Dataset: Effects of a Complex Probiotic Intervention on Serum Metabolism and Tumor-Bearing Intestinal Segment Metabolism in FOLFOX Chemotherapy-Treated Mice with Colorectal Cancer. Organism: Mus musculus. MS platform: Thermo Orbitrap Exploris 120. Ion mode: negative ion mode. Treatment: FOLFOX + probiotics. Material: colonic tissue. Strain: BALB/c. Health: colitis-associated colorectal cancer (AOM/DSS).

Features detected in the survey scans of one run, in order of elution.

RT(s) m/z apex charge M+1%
59 263.076 4.2e5 2 28
59 202.071 3.9e5 - -
59 212.040 3.7e5 - -
59 82.954 2.3e5 - -
59 307.083 2.1e5 - -
59 257.986 2.1e5 - -
59 533.295 2.1e5 - -
59 212.017 1.8e5 - -
59 451.009 1.6e5 - -
59 219.977 1.3e5 - -
60 155.001 1.3e6 - -
60 201.025 1.0e6 1 15
60 143.991 4.6e5 - -
60 128.035 3.6e5 - -
60 413.055 3.5e5 - -
60 196.985 3.1e5 - -
60 384.980 2.1e5 - -
60 194.990 2.0e5 - -
60 466.983 1.8e5 - -
60 275.012 1.8e5 - -
60 159.965 1.7e5 - -
60 199.021 1.7e5 - -
60 211.021 1.6e5 - -
60 337.014 1.5e5 - -
60 290.986 1.5e5 - -
60 556.329 1.4e5 - -
60 162.939 4.9e5 - -
60 114.019 3.9e5 - -
60 159.029 3.6e5 - -
60 144.030 3.2e5 - -
60 201.996 1.9e5 - -
60 235.973 1.6e5 - -
60 248.034 1.5e5 - -
60 366.132 1.4e5 - -
60 101.980 1.3e5 - -
61 158.988 1.3e5 - -
62 554.314 1.7e5 - -
62 209.066 1.5e6 1 6
63 132.946 2.0e5 - -
63 168.033 1.5e5 - -
64 135.920 7.1e5 - -
64 121.943 6.2e5 - -
64 116.972 5.6e5 - -
64 209.948 5.3e5 - -
64 287.610 4.9e5 2 32
64 154.036 3.6e5 - -
64 303.137 3.3e5 - -
64 357.996 3.2e5 - -
64 137.917 2.9e5 - -
64 118.969 2.0e5 - -
64 373.970 1.9e5 - -
64 317.017 1.8e5 - -
64 112.015 1.5e5 - -
64 186.983 1.4e5 - -
64 339.113 1.2e5 - -
64 135.894 5.7e5 - -
64 134.047 5.7e5 - -
64 822.567 4.2e5 1 39
64 182.929 3.4e5 - -
64 245.006 3.3e5 - -
64 409.090 3.2e5 - -
64 843.548 3.1e5 - -
64 132.900 2.7e5 - -
64 244.022 2.4e5 - -
64 96.969 2.3e5 - -
64 171.888 2.1e5 - -
64 261.018 1.9e5 - -
64 243.027 1.9e5 - -
64 340.079 1.8e5 - -
64 180.016 1.7e5 - -
64 214.020 1.7e5 - -
64 152.883 1.6e5 - -
64 166.860 1.5e5 - -
64 872.583 1.5e5 - -
64 168.857 1.5e5 - -
64 150.886 1.4e5 - -
64 485.090 1.4e5 - -
64 869.563 1.4e5 - -
64 247.003 1.3e5 - -
65 794.544 1.4e6 1 49
65 844.560 9.0e5 1 54
65 792.528 8.9e5 1 53
65 820.559 6.8e5 - -
65 768.528 5.7e5 1 46
65 236.092 4.3e5 - -
65 112.895 3.6e5 - -
65 321.094 3.0e5 - -
65 790.538 2.9e5 1 53
65 840.529 2.5e5 1 45
65 842.543 2.3e5 - -
65 170.023 2.0e5 - -
65 314.064 1.9e5 - -
65 427.260 1.9e5 - -
65 780.565 1.7e5 - -
65 764.517 1.6e5 - -
65 365.208 1.5e5 - -
65 361.200 1.5e5 - -
65 868.559 1.3e5 - -
65 387.193 1.3e5 - -
66 816.529 8.5e5 1 52
66 737.534 2.3e5 - -
66 144.869 2.1e5 - -
66 146.866 2.0e5 - -
66 126.987 1.4e5 - -
66 367.044 3.8e5 - -
66 369.059 3.7e5 - -
66 328.077 1.6e5 - -
66 238.059 1.4e5 - -
67 200.056 6.2e5 - -
67 281.014 2.8e5 - -
67 110.024 1.7e5 - -
68 329.481 3.1e5 - -
68 1048.685 2.4e5 3 115
68 943.345 2.2e5 - -
68 1048.018 2.1e5 - -
68 515.990 1.9e5 - -
68 999.011 1.6e5 - -
68 731.996 1.6e5 - -
68 152.035 1.4e5 - -
68 517.987 1.4e5 - -
68 803.998 1.4e5 - -
68 140.975 1.0e6 - -
68 838.003 9.1e5 1 43
68 195.975 9.0e5 - -
68 70.946 8.0e5 - -
68 1052.012 7.4e5 1 50
68 193.978 6.4e5 - -
68 1050.015 6.0e5 1 75
68 693.999 5.5e5 - -
68 72.943 5.4e5 - -
68 695.330 5.1e5 - -
68 87.972 4.7e5 - -
68 695.996 4.2e5 - -
68 197.972 4.1e5 - -
68 838.669 3.9e5 3 100
68 89.969 3.9e5 - -
68 785.000 3.7e5 - -
68 696.662 3.3e5 - -
68 1014.682 3.2e5 - -
68 783.003 3.0e5 1 56
68 873.339 3.0e5 - -
68 942.012 3.0e5 - -
68 874.004 2.9e5 - -
68 872.672 2.8e5 - -
68 872.008 2.8e5 - -
68 499.654 2.7e5 - -
68 330.479 2.6e5 - -
68 97.965 2.6e5 - -
68 498.323 2.6e5 - -
68 462.987 2.5e5 1 36
68 730.000 2.4e5 - -
68 640.330 2.4e5 - -
68 692.668 2.3e5 - -
68 835.007 2.2e5 3 144
68 676.997 2.1e5 - -
68 642.327 2.1e5 - -
68 802.002 2.1e5 - -
68 658.665 2.1e5 - -
68 497.657 2.0e5 - -
68 928.340 2.0e5 - -
68 925.677 2.0e5 - -
68 983.338 1.9e5 - -
68 1077.018 1.9e5 - -
68 801.337 1.9e5 - -
68 354.984 1.9e5 - -
68 927.009 1.8e5 - -
68 944.678 1.8e5 3 258
68 927.674 1.7e5 - -
68 641.661 1.7e5 - -
68 74.940 1.7e5 - -
68 552.657 1.7e5 - -
68 623.995 1.7e5 - -
68 301.981 1.6e5 - -
68 876.003 1.6e5 - -
68 500.320 1.5e5 - -
68 785.666 1.4e5 - -
68 803.333 1.4e5 - -
68 248.979 1.4e5 - -
68 1105.686 1.3e5 - -
68 460.990 1.3e5 - -
69 836.006 7.0e5 1 72
69 694.664 5.3e5 - -
69 1050.682 4.8e5 - -
69 836.672 4.5e5 3 112
69 697.328 3.4e5 - -
69 693.333 3.3e5 - -
69 979.345 3.2e5 - -
69 144.969 3.1e5 - -
69 837.504 3.0e5 - -
69 784.335 2.6e5 - -
69 320.064 2.2e5 - -
69 800.671 2.2e5 - -
69 926.341 2.1e5 - -
69 328.482 2.1e5 - -
69 355.983 2.0e5 - -
69 356.981 1.9e5 - -
69 284.087 1.9e5 - -
69 692.002 1.8e5 - -
69 659.995 1.7e5 - -
69 918.501 1.7e5 1 78
69 409.984 1.7e5 - -
69 125.946 1.6e5 - -
69 677.662 1.6e5 - -
69 834.009 1.6e5 - -
69 917.509 1.5e5 - -
69 782.338 1.5e5 - -
69 1035.011 1.5e5 - -
69 1052.346 1.5e5 - -
69 676.331 1.5e5 - -
69 659.330 1.4e5 - -
69 621.997 1.4e5 - -
69 661.326 1.3e5 - -
69 303.978 1.3e5 - -
70 257.077 2.1e5 - -
70 1105.015 1.9e5 - -
70 123.949 1.9e5 - -
70 697.993 1.3e5 - -
70 944.009 5.3e5 1 86
72 1016.677 2.6e5 - -
72 1079.015 2.4e5 - -
72 498.988 2.2e5 - -
72 1106.014 1.8e5 - -
72 871.341 1.8e5 - -
72 944.760 1.6e5 - -
72 835.508 1.5e5 - -
72 978.014 3.0e5 1 43
72 170.996 1.9e5 - -
72 785.998 1.4e5 - -
72 164.839 1.3e5 - -
73 410.086 9.5e5 1 18
73 945.507 3.6e5 - -
73 228.977 2.9e5 - -
73 245.077 2.4e5 - -
73 977.349 1.7e5 - -
73 1145.770 1.5e5 - -
73 261.054 1.5e5 - -
73 137.010 1.3e5 - -
73 132.886 1.3e5 - -
74 259.021 1.1e6 - -
74 240.019 9.6e5 - -
74 225.993 5.3e5 - -
74 208.001 5.0e5 - -
74 1051.347 3.8e5 - -
74 279.011 3.7e5 - -
74 303.137 3.4e5 - -
74 370.230 3.1e5 - -
74 229.008 2.8e5 - -
74 183.015 2.8e5 - -
74 243.027 2.7e5 - -
74 288.920 2.7e5 - -
74 174.002 2.7e5 - -
74 124.988 2.5e5 - -
74 1054.675 2.3e5 - -
74 198.026 2.3e5 - -
74 303.012 2.2e5 - -
74 1017.341 2.2e5 - -
74 1033.015 2.1e5 - -
74 266.922 2.1e5 - -
74 130.022 2.0e5 - -
74 485.090 1.6e5 - -
74 356.074 1.6e5 - -
74 295.069 1.4e5 - -
74 130.014 1.4e5 - -
74 228.973 1.4e5 - -
74 296.053 1.4e5 - -
74 308.072 1.3e5 - -
74 94.029 1.3e5 - -
74 92.025 9.4e5 - -
74 980.010 4.4e5 - -
74 981.342 4.3e5 - -
74 261.018 3.7e5 - -
74 198.017 2.5e5 - -
74 1033.681 2.5e5 - -
74 1013.350 1.9e5 - -
74 1079.515 1.9e5 1 99
74 205.035 1.8e5 - -
74 387.192 1.8e5 - -
74 1077.516 1.8e5 - -
74 834.675 1.6e5 - -
74 837.256 1.6e5 - -
74 365.207 1.5e5 - -
74 891.507 1.5e5 - -
74 1171.777 1.4e5 - -
74 1051.681 1.4e5 - -
74 214.144 1.4e5 - -
74 193.024 1.4e5 - -
74 1018.776 1.3e5 - -
75 205.028 3.7e5 - -
75 982.007 3.1e5 - -
75 1015.346 2.8e5 - -
75 192.989 2.8e5 - -
75 1014.014 2.7e5 - -
75 277.013 2.5e5 - -
75 946.505 2.2e5 - -
75 245.092 2.1e5 - -
75 874.669 2.0e5 - -
75 840.666 2.0e5 - -
75 329.084 1.8e5 - -
75 1051.517 1.7e5 - -
75 1185.023 1.6e5 2 111
75 340.079 1.6e5 - -
75 236.104 1.5e5 - -
75 1186.524 1.3e5 - -
75 932.260 1.3e5 - -
75 130.957 1.3e5 - -
75 197.021 1.2e5 - -
76 172.004 6.1e5 - -
76 211.108 4.6e5 - -
76 166.008 3.4e5 - -
76 943.011 3.2e5 - -
76 1049.352 2.5e5 - -
76 329.151 2.1e5 - -
76 890.009 2.0e5 - -
76 1055.342 1.8e5 - -
76 1104.019 1.7e5 2 77
76 982.675 1.5e5 - -
76 731.998 1.5e5 - -
76 1053.343 3.6e5 - -
76 199.001 3.3e5 - -
76 1034.345 2.4e5 - -
76 413.162 2.4e5 - -
76 941.515 1.5e5 - -
76 163.024 1.4e5 - -
76 925.012 1.4e5 - -
76 838.254 1.3e5 - -
77 226.983 4.4e5 - -
77 1016.011 3.8e5 - -
77 978.679 2.3e5 - -
77 945.343 2.0e5 - -
77 943.762 1.5e5 2 77
77 1032.350 1.5e5 - -
77 980.344 1.4e5 3 277
78 261.006 7.1e5 - -
78 944.508 4.1e5 - -
78 943.510 3.0e5 - -
78 836.505 2.4e5 - -
78 339.208 2.0e5 - -
78 1035.680 1.7e5 - -
78 945.256 1.7e5 - -
78 946.256 1.7e5 - -
78 730.997 1.3e5 - -
78 1107.015 1.3e5 - -
78 891.007 1.3e5 - -
78 1052.678 3.8e5 - -
78 942.513 2.9e5 - -
78 838.502 2.6e5 - -
78 1018.010 2.5e5 - -
78 839.501 2.3e5 - -
78 215.032 1.7e5 - -
78 1080.014 1.5e5 - -
78 1012.261 1.5e5 1 82
78 784.001 1.5e5 - -
78 292.069 1.3e5 - -
78 123.949 1.3e5 - -
79 835.507 1.9e5 - -
79 1010.763 1.7e5 - -
79 1035.011 1.5e5 - -
79 317.224 1.5e5 - -
79 1018.675 1.4e5 - -
80 223.976 4.3e5 - -
80 167.016 3.9e5 - -
80 947.004 2.9e5 - -
80 945.757 2.1e5 - -
80 1105.020 1.8e5 - -
80 363.208 1.5e5 - -
80 197.092 1.5e5 - -
80 930.758 1.4e5 - -
80 236.092 1.4e6 - -
80 129.996 9.1e5 - -
80 254.070 3.1e5 - -
80 134.001 2.5e5 - -
80 153.997 2.5e5 - -
81 369.227 1.4e6 - -
81 255.047 1.1e6 - -
81 295.049 1.1e6 - -
81 321.093 5.6e5 - -
81 267.072 5.2e5 - -
81 311.222 4.5e5 - -
81 361.200 4.4e5 - -
81 128.892 3.6e5 - -
81 157.908 3.0e5 - -
81 366.012 2.9e5 - -
81 597.302 2.7e5 - -
81 469.224 2.6e5 - -
81 497.286 2.1e5 - -
81 240.063 1.8e5 - -
81 282.085 1.6e5 - -
81 155.865 1.5e5 - -
82 208.028 1.4e6 - -
82 405.203 1.3e6 1 21
82 794.544 1.2e6 1 49
82 221.029 1.1e6 - -
82 147.029 9.4e5 - -
82 792.529 8.6e5 1 64
82 816.529 8.6e5 1 56
82 240.019 7.8e5 - -
82 844.559 7.6e5 1 59
82 300.073 6.5e5 - -
82 96.922 6.4e5 - -
82 286.924 6.4e5 - -
